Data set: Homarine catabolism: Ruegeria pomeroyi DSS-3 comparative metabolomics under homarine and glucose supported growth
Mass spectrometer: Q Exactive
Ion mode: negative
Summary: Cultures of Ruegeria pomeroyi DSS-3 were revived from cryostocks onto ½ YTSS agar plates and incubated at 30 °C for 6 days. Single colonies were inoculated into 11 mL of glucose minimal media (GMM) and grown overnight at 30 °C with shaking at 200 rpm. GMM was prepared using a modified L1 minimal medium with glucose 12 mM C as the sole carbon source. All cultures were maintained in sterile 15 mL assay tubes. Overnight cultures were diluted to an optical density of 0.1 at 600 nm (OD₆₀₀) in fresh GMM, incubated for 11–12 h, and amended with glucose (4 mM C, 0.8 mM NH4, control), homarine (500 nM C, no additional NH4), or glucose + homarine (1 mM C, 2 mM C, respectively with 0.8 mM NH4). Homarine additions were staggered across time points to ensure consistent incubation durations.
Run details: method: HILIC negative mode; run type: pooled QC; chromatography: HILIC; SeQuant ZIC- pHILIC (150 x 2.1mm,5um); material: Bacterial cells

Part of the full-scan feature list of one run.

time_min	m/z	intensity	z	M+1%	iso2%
12.20	98.9655	5.9e4	-	-	-
12.20	157.0113	5.6e4	-	-	-
12.20	160.0507	5.0e4	-	-	-
12.20	123.0188	4.6e4	-	-	-
12.22	120.0556	2.4e5	-	-	-
12.22	93.0333	2.2e5	-	-	-
12.22	105.0446	2.1e5	-	-	-
12.22	118.0399	2.0e5	-	-	-
12.22	130.0400	1.8e5	-	-	-
12.22	77.0534	1.6e5	-	-	-
12.22	157.0510	1.5e5	-	-	-
12.22	162.0664	1.0e5	-	-	-
12.22	226.9041	6.1e4	-	-	-
12.22	94.0286	5.3e4	-	-	-
12.22	283.6374	4.5e4	-	-	-
12.22	80.9156	4.1e4	-	-	-
12.22	146.0350	3.9e4	-	-	-
12.24	73.0283	2.0e5	-	-	-
12.24	123.0553	1.6e5	-	-	-
12.24	108.0555	7.5e4	-	-	-
12.24	133.0590	6.0e4	-	-	-
12.24	176.9284	4.9e4	-	-	-
12.24	78.9176	4.3e4	-	-	-
12.24	101.0344	4.1e4	-	-	-
12.25	110.0348	2.3e5	-	-	-
12.25	122.0348	2.2e5	-	-	-
12.25	107.0239	1.9e5	-	-	-
12.25	97.0394	1.6e5	-	-	-
12.25	111.0552	1.4e5	-	-	-
12.25	147.0666	1.4e5	-	-	-
12.25	93.0082	8.9e4	-	-	-
12.25	152.0456	7.6e4	-	-	-
12.25	116.0242	6.0e4	-	-	-
12.25	164.0820	5.2e4	-	-	-
12.25	161.0824	5.0e4	-	-	-
12.27	156.9541	6.4e4	-	-	-
12.29	136.9904	1.9e5	-	-	-
12.29	196.9362	4.9e4	-	-	-
12.30	61.0261	6.4e4	-	-	-
12.32	167.9963	5.5e4	-	-	-
12.32	192.9972	5.3e4	-	-	-
12.32	129.0294	5.0e4	-	-	-
12.35	194.9053	2.0e5	-	-	-
12.35	371.8683	4.3e4	-	-	-
12.35	170.0089	4.2e4	-	-	-
12.37	234.9322	1.3e5	-	-	-
12.37	61.0264	5.0e4	-	-	-
12.37	396.9562	4.6e4	-	-	-
12.37	228.0698	4.2e4	-	-	-
12.39	195.9387	6.5e4	-	-	-
12.39	166.9953	6.1e4	-	-	-
12.39	221.1542	5.6e4	-	-	-
12.40	250.9062	4.0e4	-	-	-
12.42	61.0007	2.8e5	-	-	-
12.45	336.8986	4.2e4	-	-	-
12.45	195.9054	3.4e4	-	-	-
12.47	116.9583	4.0e4	-	-	-
12.47	116.0342	3.9e4	-	-	-
12.49	275.1250	1.6e5	-	-	-
12.49	218.9630	6.3e4	-	-	-
12.49	117.0910	4.9e4	-	-	-
12.49	322.8861	4.6e4	-	-	-
12.50	61.0168	2.1e5	-	-	-
12.50	196.9361	4.0e4	-	-	-
12.52	138.0298	5.3e4	-	-	-
12.52	108.0385	4.5e4	-	-	-
12.54	117.9275	4.1e4	-	-	-
12.55	195.9387	3.8e4	-	-	-
12.57	150.0299	5.9e4	-	-	-
12.57	166.0613	5.8e4	-	-	-
12.57	140.0455	5.4e4	-	-	-
12.57	184.0622	4.0e4	-	-	-
12.59	156.0558	3.8e4	-	-	-
12.59	183.0669	3.7e4	-	-	-
12.61	171.1381	4.3e4	-	-	-
12.62	69.0082	7.8e4	-	-	-
12.62	84.0191	6.6e4	-	-	-
12.64	66.0085	1.6e5	-	-	-
12.64	65.9973	1.5e5	-	-	-
12.64	164.0456	5.4e4	-	-	-
12.64	76.9868	4.4e4	-	-	-
12.64	195.9054	3.4e4	-	-	-
12.64	78.9177	3.4e4	-	-	-
12.65	202.0727	6.3e4	-	-	-
12.65	61.0045	6.1e4	-	-	-
12.65	134.0461	3.6e4	-	-	-
12.67	416.1448	1.5e5	-	-	-
12.67	133.0396	6.6e4	-	-	-
12.67	160.0508	5.5e4	-	-	-
12.67	203.0932	5.1e4	-	-	-
12.67	200.0936	4.8e4	-	-	-
12.69	216.0886	4.6e4	-	-	-
12.69	61.0267	4.1e4	-	-	-
12.69	161.0824	3.4e4	-	-	-
12.70	375.1312	1.8e5	-	-	-
12.70	164.0820	3.9e4	-	-	-
12.70	82.0479	3.5e4	-	-	-
12.72	352.1459	2.5e5	-	-	-
12.72	389.1258	7.0e4	-	-	-
12.72	116.0342	4.9e4	-	-	-
12.72	175.0241	4.3e4	-	-	-
12.72	473.0821	3.9e4	-	-	-
12.74	481.0952	4.2e4	-	-	-
12.77	61.0165	2.1e5	-	-	-
12.77	103.0025	1.4e5	-	-	-
12.77	71.0126	5.5e4	-	-	-
12.77	218.9630	3.4e4	-	-	-
12.79	123.8507	3.5e4	-	-	-
12.80	127.0502	6.5e4	-	-	-
12.80	67.0289	6.5e4	-	-	-
12.80	123.0188	5.3e4	-	-	-
12.80	94.0286	4.5e4	-	-	-
12.80	101.0344	4.1e4	-	-	-
12.80	107.0369	3.9e4	-	-	-
12.82	89.0231	7.1e4	-	-	-
12.82	61.0367	5.1e4	-	-	-
12.84	199.1698	4.7e4	-	-	-
12.84	139.9744	3.5e4	-	-	-
12.85	115.0025	2.6e5	-	-	-
12.85	61.0010	1.9e5	-	-	-
12.85	98.9656	5.2e4	-	-	-
12.85	157.0113	4.6e4	-	-	-
12.89	122.0347	1.3e5	-	-	-
12.89	138.0298	5.3e4	-	-	-
12.89	89.0132	3.9e4	-	-	-
12.89	221.1543	3.7e4	-	-	-
12.92	122.9664	1.2e5	-	-	-
12.92	119.0603	5.2e4	-	-	-
12.94	482.1019	5.8e4	-	-	-
12.94	103.9977	5.4e4	-	-	-
12.94	259.0223	4.4e4	-	-	-
12.96	195.9387	3.9e4	-	-	-
12.96	115.0057	3.7e4	-	-	-
12.96	84.9894	3.7e4	-	-	-
12.97	129.0294	5.6e4	-	-	-
12.97	140.9850	3.3e4	-	-	-
12.99	152.9853	1.5e5	-	-	-
13.00	84.0191	4.0e4	-	-	-
13.00	258.9209	3.3e4	-	-	-
13.02	100.9844	2.0e5	-	-	-
13.04	216.9213	8.0e4	-	-	-
13.06	94.0286	5.5e4	-	-	-
13.06	61.0259	5.3e4	-	-	-
13.06	161.0824	4.3e4	-	-	-
13.07	120.0555	3.1e5	-	-	-
13.07	131.0353	2.8e5	-	-	-
13.07	61.0006	2.5e5	-	-	-
13.07	130.0400	2.3e5	-	-	-
13.07	105.0446	2.0e5	-	-	-
13.07	122.0348	1.9e5	-	-	-
13.07	147.0666	1.4e5	-	-	-
13.07	177.0773	1.1e5	-	-	-
13.07	146.0714	8.6e4	-	-	-
13.07	121.0396	8.3e4	-	-	-
13.07	111.0188	8.1e4	-	-	-
13.07	144.0557	7.4e4	-	-	-
13.07	202.0728	7.4e4	-	-	-
13.07	187.0618	7.1e4	-	-	-
13.07	96.0554	6.5e4	-	-	-
13.07	166.0613	6.3e4	-	-	-
13.07	119.0239	5.6e4	-	-	-
13.07	183.0669	5.3e4	-	-	-
13.07	184.0621	4.8e4	-	-	-
13.07	174.0665	4.8e4	-	-	-
13.07	210.0781	4.6e4	-	-	-
13.07	164.0820	4.2e4	-	-	-
13.07	200.0937	4.0e4	-	-	-
13.07	140.0455	3.9e4	-	-	-
13.07	283.6373	3.3e4	-	-	-
13.09	61.0166	2.3e5	-	-	-
13.09	148.0506	2.3e5	-	-	-
13.09	163.0616	2.2e5	-	-	-
13.09	118.0399	2.1e5	-	-	-
13.09	134.0349	2.1e5	-	-	-
13.09	171.0668	1.7e5	-	-	-
13.09	159.0668	1.6e5	-	-	-
13.09	115.0753	1.6e5	-	-	-
13.09	175.0618	1.3e5	-	-	-
13.09	162.0664	1.2e5	-	-	-
13.09	149.0458	9.3e4	-	-	-
13.09	160.0507	6.6e4	-	-	-
13.09	96.0078	6.5e4	-	-	-
13.09	133.0590	6.4e4	-	-	-
13.09	322.8861	5.9e4	-	-	-
13.09	173.0460	5.8e4	-	-	-
13.09	165.0772	5.2e4	-	-	-
13.09	89.0132	4.5e4	-	-	-
13.09	210.9133	4.0e4	-	-	-
13.09	191.0933	3.8e4	-	-	-
13.11	157.0510	1.8e5	-	-	-
13.11	186.0777	1.2e5	-	-	-
13.11	189.0775	1.1e5	-	-	-
13.11	90.0085	1.1e5	-	-	-
13.11	173.0824	8.4e4	-	-	-
13.11	172.0621	8.2e4	-	-	-
13.11	198.0779	7.1e4	-	-	-
13.11	216.0886	6.2e4	-	-	-
13.11	190.0728	5.6e4	-	-	-
13.11	110.0236	4.2e4	-	-	-
13.11	225.0890	4.0e4	-	-	-
13.11	185.0824	3.9e4	-	-	-
13.11	112.0392	3.7e4	-	-	-
13.13	161.0459	6.6e4	-	-	-
13.13	110.0428	4.0e4	-	-	-
13.13	78.9176	3.4e4	-	-	-
13.16	61.0042	4.2e4	-	-	-
13.19	71.0126	4.1e4	-	-	-
13.19	256.9142	4.0e4	-	-	-
13.21	162.0776	6.6e4	-	-	-
13.21	67.0289	5.5e4	-	-	-
13.21	164.0457	5.2e4	-	-	-
13.21	105.9347	3.7e4	-	-	-
13.22	188.9387	1.1e5	-	-	-
13.22	93.0082	8.4e4	-	-	-
13.22	228.0886	6.2e4	-	-	-
13.22	201.0775	4.4e4	-	-	-
13.24	61.0175	1.6e5	-	-	-
13.24	228.9315	1.3e5	-	-	-
13.26	61.0173	9.9e4	-	-	-
13.26	354.8661	4.7e4	-	-	-
13.28	69.0081	5.4e4	-	-	-
13.28	336.8984	3.7e4	-	-	-
13.29	162.9592	1.9e5	-	-	-
13.29	316.8788	5.2e4	-	-	-
13.29	191.0931	3.8e4	-	-	-
13.31	116.0243	6.4e4	-	-	-
13.31	222.9145	6.2e4	-	-	-
13.31	110.0236	4.8e4	-	-	-
13.33	178.9333	5.3e4	-	-	-
13.34	123.0189	5.1e4	-	-	-
13.34	89.0132	4.5e4	-	-	-
13.34	174.0666	3.9e4	-	-	-
13.38	221.1543	3.8e4	-	-	-
13.38	225.0891	3.3e4	-	-	-
13.41	244.9057	7.4e4	-	-	-
13.43	72.0079	4.5e4	-	-	-
13.43	239.1399	3.8e4	-	-	-
13.43	178.9333	3.6e4	-	-	-
13.45	132.8667	3.7e4	-	-	-
13.46	80.0105	9.1e4	-	-	-
13.46	204.9127	6.9e4	-	-	-
13.46	103.9977	4.7e4	-	-	-
13.46	69.0081	4.6e4	-	-	-
13.48	112.9844	2.1e5	-	-	-
13.48	190.0728	5.0e4	-	-	-
13.48	61.0064	4.8e4	-	-	-
13.48	135.0665	4.6e4	-	-	-
13.48	262.9074	4.6e4	-	-	-
13.48	203.0933	4.0e4	-	-	-
13.48	116.0341	3.8e4	-	-	-
13.48	150.0298	3.6e4	-	-	-
13.48	210.0781	3.3e4	-	-	-
13.49	200.9857	5.4e4	-	-	-
13.49	310.8777	3.4e4	-	-	-
13.51	144.9745	8.8e4	-	-	-
13.51	116.9584	3.8e4	-	-	-
13.51	82.0479	3.5e4	-	-	-
13.53	367.0358	1.9e5	-	-	-
13.53	61.0163	1.4e5	-	-	-
13.53	300.9041	8.6e4	-	-	-
13.53	316.8784	3.7e4	-	-	-
13.53	117.9275	3.6e4	-	-	-
13.55	90.9701	3.1e5	-	-	-
13.55	166.9565	9.8e4	-	-	-
13.55	121.0433	4.2e4	-	-	-
13.58	171.9905	3.1e5	-	-	-
13.60	259.0224	1.1e5	-	-	-
13.60	112.0140	5.2e4	-	-	-
13.60	127.0502	5.0e4	-	-	-
13.60	84.9894	4.0e4	-	-	-
13.63	144.0557	1.0e5	-	-	-
13.63	135.0554	6.6e4	-	-	-
13.63	185.0824	5.1e4	-	-	-
13.63	61.0042	4.8e4	-	-	-
13.63	225.0892	3.8e4	-	-	-
13.65	61.0169	1.6e5	-	-	-
13.65	123.0188	5.5e4	-	-	-
13.65	294.9037	4.9e4	-	-	-
13.65	61.0269	4.4e4	-	-	-
13.66	186.0778	1.4e5	-	-	-
13.66	125.0345	9.7e4	-	-	-
13.66	198.0779	7.9e4	-	-	-
13.66	61.0264	5.5e4	-	-	-
13.66	78.9177	4.9e4	-	-	-
13.66	174.0776	4.6e4	-	-	-
13.66	160.0620	4.0e4	-	-	-
13.66	161.0825	3.7e4	-	-	-
13.66	128.0091	3.4e4	-	-	-
13.68	117.0910	4.4e4	-	-	-
13.68	116.9584	4.1e4	-	-	-
13.71	119.0239	6.0e4	-	-	-
13.71	134.9720	4.2e4	-	-	-
13.71	174.0665	3.4e4	-	-	-
13.73	168.9627	5.1e4	-	-	-
13.73	98.0348	4.7e4	-	-	-
13.73	505.9887	4.0e4	-	-	-
13.75	283.6373	3.6e4	-	-	-
13.77	90.9701	2.4e5	-	-	-
13.78	152.0456	5.4e4	-	-	-
13.78	274.8967	4.3e4	-	-	-
13.80	236.9116	5.9e4	-	-	-
13.80	314.8893	4.1e4	-	-	-
13.81	224.9060	7.3e4	-	-	-
13.83	149.0082	1.4e5	-	-	-
13.83	158.9337	1.1e5	-	-	-
13.83	260.8733	7.7e4	-	-	-
13.85	116.9274	2.6e5	-	-	-
13.85	93.0082	1.1e5	-	-	-
13.85	214.0815	1.1e5	-	-	-
13.85	160.0508	8.1e4	-	-	-
13.85	172.0621	7.7e4	-	-	-
13.85	164.0457	7.1e4	-	-	-
13.85	210.0781	6.5e4	-	-	-
13.85	358.8408	5.2e4	-	-	-
13.85	108.0385	4.8e4	-	-	-
13.85	112.0141	3.5e4	-	-	-
13.87	95.9749	5.9e4	-	-	-
13.88	175.0618	1.5e5	-	-	-
13.88	348.9025	1.4e5	-	-	-
13.88	90.0085	1.1e5	-	-	-
13.88	238.8911	1.1e5	-	-	-
13.88	149.0459	1.1e5	-	-	-
13.88	140.0455	1.0e5	-	-	-
13.88	108.0191	9.9e4	-	-	-
13.88	187.0618	8.5e4	-	-	-
13.88	216.0887	8.5e4	-	-	-
13.88	218.9048	8.1e4	-	-	-
13.88	161.0460	8.0e4	-	-	-
13.88	254.9112	8.0e4	-	-	-
13.88	272.9218	7.7e4	-	-	-
13.88	271.9249	7.1e4	-	-	-
13.88	202.0729	7.0e4	-	-	-
13.88	190.0728	6.9e4	-	-	-
13.88	116.0243	6.6e4	-	-	-
13.88	108.0555	6.4e4	-	-	-
13.88	330.8920	5.7e4	-	-	-
13.88	184.0621	4.5e4	-	-	-
13.88	226.9015	4.4e4	-	-	-
13.88	123.8059	3.5e4	-	-	-
13.90	336.8589	2.0e5	-	-	-
13.90	176.9329	1.6e5	-	-	-
13.92	98.9478	2.4e5	-	-	-
13.92	79.9560	1.9e5	-	-	-
13.92	175.9362	1.9e5	-	-	-
13.92	253.9141	8.3e4	-	-	-
13.92	69.0081	7.9e4	-	-	-
13.92	226.9030	6.7e4	-	-	-
13.93	66.0085	2.5e5	-	-	-
13.93	121.0284	9.8e4	-	-	-
13.93	492.8796	9.7e4	-	-	-
13.93	113.0345	8.1e4	-	-	-
13.93	684.9716	7.7e4	-	-	-
13.93	110.0429	7.5e4	-	-	-
13.93	171.1382	6.7e4	-	-	-
13.93	116.0341	4.7e4	-	-	-
13.93	76.9868	4.3e4	-	-	-
13.95	115.0389	5.8e4	-	-	-
13.95	80.0106	5.0e4	-	-	-
13.95	176.9407	4.5e4	-	-	-
13.97	528.9504	9.5e4	-	-	-
14.00	61.0166	2.7e5	-	-	-
14.00	61.0031	1.0e5	-	-	-
14.01	611.1442	2.8e5	-	-	-
14.01	142.9722	2.6e5	-	-	-
14.01	97.9788	1.3e5	-	-	-
14.01	157.0113	5.9e4	-	-	-
14.03	409.0010	1.5e5	-	-	-
14.03	144.0557	7.6e4	-	-	-
14.05	157.0511	1.6e5	-	-	-
14.05	667.0650	1.2e5	-	-	-
14.05	177.0774	1.0e5	-	-	-
14.05	85.0282	8.4e4	-	-	-
14.06	238.9446	1.4e5	-	-	-
14.08	215.0737	1.7e5	-	-	-
14.12	96.9084	3.0e5	-	-	-
14.12	91.0208	1.9e5	-	-	-
14.13	61.1153	3.2e5	-	-	-
14.13	97.0086	2.9e5	-	-	-
14.13	101.0232	1.3e5	-	-	-
14.15	120.0556	3.4e5	-	-	-
14.15	133.0508	2.9e5	-	-	-
14.15	98.0235	2.3e5	-	-	-
14.15	74.0235	2.1e5	-	-	-
14.15	157.1225	1.8e5	-	-	-
14.16	236.8834	2.9e5	-	-	-
14.16	143.1068	1.9e5	-	-	-
14.16	214.0805	1.8e5	-	-	-
14.16	100.9589	1.7e5	-	-	-
14.18	105.0446	2.7e5	-	-	-
14.18	130.0399	2.5e5	-	-	-
14.18	213.0726	2.0e5	-	-	-
14.18	205.1593	1.3e5	-	-	-
14.19	215.0737	2.2e5	-	-	-
14.19	152.9166	1.6e5	-	-	-
14.19	256.2364	1.5e5	-	-	-
14.19	101.0595	1.4e5	-	-	-
14.21	314.8770	2.4e5	-	-	-
14.23	97.2064	2.7e5	-	-	-
14.23	226.9000	2.0e5	-	-	-
14.24	88.0027	3.2e5	-	-	-
